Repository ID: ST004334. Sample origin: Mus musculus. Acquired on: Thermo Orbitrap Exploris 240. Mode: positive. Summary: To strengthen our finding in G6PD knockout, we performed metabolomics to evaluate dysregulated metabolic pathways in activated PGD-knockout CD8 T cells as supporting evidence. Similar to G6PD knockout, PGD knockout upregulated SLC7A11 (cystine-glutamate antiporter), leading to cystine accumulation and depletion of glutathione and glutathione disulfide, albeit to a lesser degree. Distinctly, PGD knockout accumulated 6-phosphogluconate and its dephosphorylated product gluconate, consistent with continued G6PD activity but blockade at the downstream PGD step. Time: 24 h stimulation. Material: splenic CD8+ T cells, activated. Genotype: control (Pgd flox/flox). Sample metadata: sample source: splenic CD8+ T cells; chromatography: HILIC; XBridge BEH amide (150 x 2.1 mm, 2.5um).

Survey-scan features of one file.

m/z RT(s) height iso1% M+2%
286.202 146 7.7e5 - -
355.064 147 5.9e6 20 3
284.295 147 3.1e6 15 -
151.097 147 1.6e6 9 -
270.279 147 9.8e5 11 -
269.175 147 7.4e5 10 -
227.201 148 9.7e5 7 -
151.097 149 3.2e6 4 -
280.250 149 1.8e6 9 -
338.342 150 2.1e6 21 -
232.206 150 1.7e6 12 -
377.327 150 1.1e6 17 -
378.358 150 8.0e5 15 -
139.123 151 6.7e6 - -
422.385 151 1.0e6 20 -
234.185 151 8.2e5 - -
238.090 152 4.0e6 11 3
408.369 152 1.2e6 21 -
356.353 152 8.9e5 18 -
300.217 152 8.0e5 - -
438.380 153 3.8e6 26 3
452.395 153 2.5e6 23 -
380.337 153 1.2e6 21 -
394.353 153 1.2e6 23 -
466.411 153 1.1e6 25 -
538.432 153 8.9e5 29 -
415.212 154 2.5e7 27 4
496.421 154 3.1e6 27 5
424.364 154 2.8e6 23 -
846.443 154 1.7e6 52 -
352.307 154 1.5e6 19 -
582.458 154 9.7e5 33 -
444.333 154 8.6e5 27 -
172.170 154 7.3e5 - -
460.269 155 8.1e7 29 5
432.238 155 3.0e7 27 4
488.301 155 1.1e7 31 5
473.265 155 5.5e6 28 4
482.406 155 5.2e6 26 4
514.317 155 2.2e6 33 5
571.338 155 1.4e6 36 -
680.481 155 1.2e6 45 -
510.437 155 1.1e6 29 -
529.328 155 1.1e6 32 -
546.307 155 7.4e5 32 -
468.390 156 3.4e6 24 3
540.448 156 2.7e6 31 5
164.143 156 1.4e6 - -
526.432 157 4.9e6 30 5
404.207 157 1.1e6 24 -
387.181 157 9.5e5 22 -
512.416 158 2.9e6 27 4
219.138 158 2.2e6 11 -
584.474 158 1.4e6 33 -
532.385 158 1.1e6 29 -
316.212 159 9.1e6 17 1
570.458 159 2.2e6 31 6
186.149 159 7.5e5 - -
160.043 160 2.9e6 - -
380.164 160 1.6e6 16 -
556.442 160 1.4e6 31 5
172.133 160 1.3e6 - -
219.187 162 1.4e6 8 -
576.411 162 7.8e5 31 -
614.484 163 1.2e6 33 6
288.290 163 8.2e5 - -
620.437 164 1.4e6 36 -
600.468 164 1.3e6 31 -
476.265 164 1.2e6 26 -
658.510 164 9.8e5 38 -
157.134 165 5.7e6 - -
122.096 165 4.4e6 9 -
643.226 165 4.0e6 35 6
664.463 165 1.3e6 40 -
331.109 165 1.0e6 13 -
436.342 165 9.2e5 29 -
243.183 165 8.7e5 27 -
644.495 165 7.8e5 42 -
139.123 166 4.5e6 - -
210.197 166 1.2e6 - -
669.205 167 1.1e6 34 -
708.490 167 9.6e5 45 -
367.180 167 2.3e6 17 -
382.216 167 1.8e6 - -
680.481 167 1.6e6 42 -
309.127 168 1.0e8 16 4
187.144 168 4.3e6 8 -
748.529 168 3.3e6 40 -
617.247 168 3.0e6 32 -
724.529 168 2.9e6 46 10
354.185 168 2.7e6 16 -
790.539 168 2.5e6 51 -
750.545 168 2.4e6 46 -
752.561 168 1.0e6 45 -
902.576 168 9.9e5 53 -
774.544 168 9.7e5 49 -
766.540 169 3.5e6 48 -
764.524 169 2.8e6 47 -
792.555 169 1.9e6 56 -
768.556 170 3.4e6 44 -
528.181 170 2.8e6 24 -
740.524 170 2.2e6 42 -
573.239 170 1.4e6 34 -
782.570 171 4.4e7 49 -
808.585 171 3.2e7 50 -
732.555 171 2.6e7 45 27
784.584 171 2.6e7 41 -
758.571 171 2.5e7 47 -
810.600 171 2.5e7 45 16
806.571 171 1.9e7 52 -
180.102 171 1.9e7 10 -
496.340 171 1.5e7 26 4
524.372 171 1.5e7 27 4
706.539 171 1.4e7 42 9
834.601 171 1.0e7 53 -
832.586 171 8.9e6 55 -
780.556 171 5.9e6 50 -
836.617 171 5.9e6 49 27
730.540 171 5.7e6 43 -
756.556 171 5.5e6 46 -
704.524 171 5.3e6 43 -
522.356 171 5.2e6 29 -
858.602 171 3.7e6 54 -
678.508 171 3.5e6 38 8
746.572 171 3.0e6 43 11
754.540 171 3.0e6 48 -
768.591 171 2.3e6 48 14
794.607 171 2.1e6 47 23
860.617 171 2.0e6 54 -
886.633 171 1.9e6 54 28
718.540 171 1.7e6 43 -
796.586 171 1.7e6 46 -
804.555 171 1.6e6 52 -
794.571 171 1.5e6 51 -
830.571 171 1.5e6 54 -
856.587 171 1.5e6 55 -
792.592 171 1.4e6 51 -
744.556 171 1.3e6 42 -
778.540 171 1.2e6 49 -
720.556 171 1.2e6 42 9
772.587 171 1.2e6 50 -
882.602 171 1.0e6 58 -
884.618 171 9.5e5 56 -
482.325 171 9.2e5 25 -
766.575 171 9.1e5 48 -
701.561 171 9.0e5 42 -
692.524 171 8.6e5 41 -
510.356 171 8.2e5 28 -
760.585 172 2.7e7 42 11
786.600 172 1.1e7 42 -
703.577 172 2.9e6 43 9
300.202 173 2.5e6 11 -
344.228 173 1.4e6 14 -
144.982 174 1.9e6 - -
256.175 174 1.2e6 10 -
146.980 174 9.4e5 - -
157.134 180 7.8e6 7 -
139.123 180 7.4e6 8 -
185.165 180 1.9e6 10 -
460.270 180 1.9e6 28 4
210.196 180 1.4e6 9 -
184.181 180 1.4e6 8 -
167.154 180 1.1e6 8 -
382.216 180 9.8e5 21 -
240.180 180 9.1e5 8 -
284.207 180 8.8e5 12 -
488.301 180 8.8e5 32 -
182.165 180 8.4e5 - -
354.185 180 8.0e5 22 -
367.180 182 2.4e6 18 4
735.575 182 2.4e6 23 -
788.614 183 1.4e6 - -
746.606 183 8.8e5 47 11
180.102 184 1.5e7 - -
270.316 184 1.1e7 19 1
156.138 184 3.0e6 - -
192.102 184 1.9e6 10 -
473.265 184 8.0e5 - -
176.074 185 1.7e6 6 -
194.081 185 1.2e6 10 -
160.076 185 9.5e5 - -
123.055 186 1.6e6 - -
332.331 188 2.3e6 23 2
281.096 188 1.2e6 11 -
139.123 193 1.6e7 - -
157.134 193 1.4e7 - -
167.154 193 2.3e6 - -
183.149 193 1.2e6 - -
304.300 195 1.4e6 20 2
141.139 198 2.3e6 7 -
139.123 199 2.5e7 9 -
185.165 199 5.2e6 9 -
210.196 199 4.3e6 12 -
184.181 199 4.2e6 8 -
167.154 199 3.5e6 8 -
159.149 199 3.3e6 7 -
182.165 199 2.4e6 7 2
183.149 199 2.0e6 9 -
132.102 199 1.6e6 - -
158.137 199 1.4e6 - -
